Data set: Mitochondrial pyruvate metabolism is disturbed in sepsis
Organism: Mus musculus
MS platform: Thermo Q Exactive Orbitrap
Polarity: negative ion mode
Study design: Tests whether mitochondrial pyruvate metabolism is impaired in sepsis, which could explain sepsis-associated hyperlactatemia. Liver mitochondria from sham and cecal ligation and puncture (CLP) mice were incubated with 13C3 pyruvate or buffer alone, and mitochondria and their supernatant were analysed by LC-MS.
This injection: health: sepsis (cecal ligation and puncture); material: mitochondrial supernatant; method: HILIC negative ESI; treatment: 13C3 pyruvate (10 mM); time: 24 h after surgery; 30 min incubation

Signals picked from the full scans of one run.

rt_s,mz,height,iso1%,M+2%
1606,380.243,5.7e5,-,-
1606,396.238,3.0e5,-,-
1606,342.299,4.2e6,20,-
1606,128.950,1.2e6,-,-
1606,257.186,4.5e5,-,-
1608,201.025,3.2e5,-,-
1608,326.232,8.2e6,20,-
1608,200.165,1.8e6,-,-
1608,409.269,1.0e6,-,-
1608,374.217,4.6e5,-,-
1609,324.216,1.4e6,21,-
1609,174.113,9.2e5,-,-
1609,271.202,4.6e5,-,-
1609,211.181,4.0e5,-,-
1609,508.375,3.6e5,-,-
1609,356.206,2.3e6,-,-
1609,295.238,1.4e6,-,-
1609,302.188,6.6e5,-,-
1609,379.222,5.8e5,-,-
1609,251.176,3.8e5,-,-
1609,331.222,3.3e5,-,-
1610,224.165,7.6e6,-,-
1610,319.195,5.1e5,-,-
1612,225.168,1.1e6,-,-
1612,352.211,5.9e5,-,-
1612,373.233,4.8e5,-,-
1612,439.280,4.3e5,-,-
1612,249.149,3.7e5,-,-
1612,229.144,3.1e5,-,-
1612,372.237,1.6e6,23,-
1612,425.264,4.3e5,-,-
1612,209.118,3.4e5,-,-
1613,511.375,3.6e5,-,-
1613,100.040,3.5e5,-,-
1613,302.232,3.2e5,-,-
1613,226.108,3.1e5,-,-
1614,313.212,1.9e6,-,-
1614,293.186,1.5e6,-,-
1614,125.097,1.5e6,-,-
1614,357.274,1.2e6,-,-
1614,439.353,9.0e5,-,-
1614,525.354,4.2e5,-,-
1614,355.295,4.2e5,-,-
1614,102.932,3.9e5,-,-
1614,263.164,3.8e5,-,-
1614,469.291,3.3e5,-,-
1614,494.396,3.2e5,-,-
1614,428.312,3.0e5,-,-
1615,351.235,3.2e5,-,-
1615,345.238,3.1e5,-,-
1615,401.264,3.0e5,-,-
1616,265.180,1.3e6,-,-
1616,314.215,3.3e5,-,-
1617,716.532,7.8e5,46,-
1617,219.050,3.4e5,-,-
1617,290.196,1.7e6,15,-
1617,297.253,3.6e5,-,-
1617,371.246,3.3e5,-,-
1618,275.185,1.3e6,-,-
1618,370.241,3.7e5,-,-
1618,130.087,3.0e5,-,-
1619,128.108,1.9e6,-,-
1619,368.257,1.4e6,-,-
1619,650.475,1.1e6,41,-
1619,652.491,4.8e5,-,-
1619,280.178,4.6e5,-,-
1619,531.266,3.9e5,-,-
1619,401.337,3.8e5,-,-
1620,449.262,3.8e6,26,-
1620,467.185,1.4e6,-,-
1620,435.247,3.2e5,-,-
1620,699.534,3.2e5,-,-
1620,134.025,3.0e5,-,-
1620,735.526,3.1e6,41,-
1620,757.508,9.8e5,41,-
1620,594.413,4.2e5,-,-
1620,391.259,3.3e5,-,-
1621,677.485,1.1e6,43,-
1621,285.217,6.9e5,-,-
1621,663.469,4.3e5,-,-
1621,403.236,4.1e5,-,-
1621,209.067,3.5e5,-,-
1621,769.397,3.2e5,-,-
1621,707.568,8.1e5,-,-
1621,666.469,5.2e5,-,-
1621,463.247,4.5e5,-,-
1621,345.193,4.1e5,-,-
1621,468.188,3.2e5,-,-
1622,414.304,5.8e5,-,-
1622,367.274,5.2e5,-,-
1622,370.267,3.5e5,-,-
1622,234.975,3.3e5,-,-
1622,396.274,3.0e5,-,-
1622,309.217,4.1e6,20,-
1622,296.205,6.6e5,-,-
1623,708.572,4.0e5,-,-
1623,397.233,3.2e5,-,-
1624,427.353,3.4e5,-,-
1624,245.186,2.5e6,-,-
1624,375.277,1.6e6,21,32
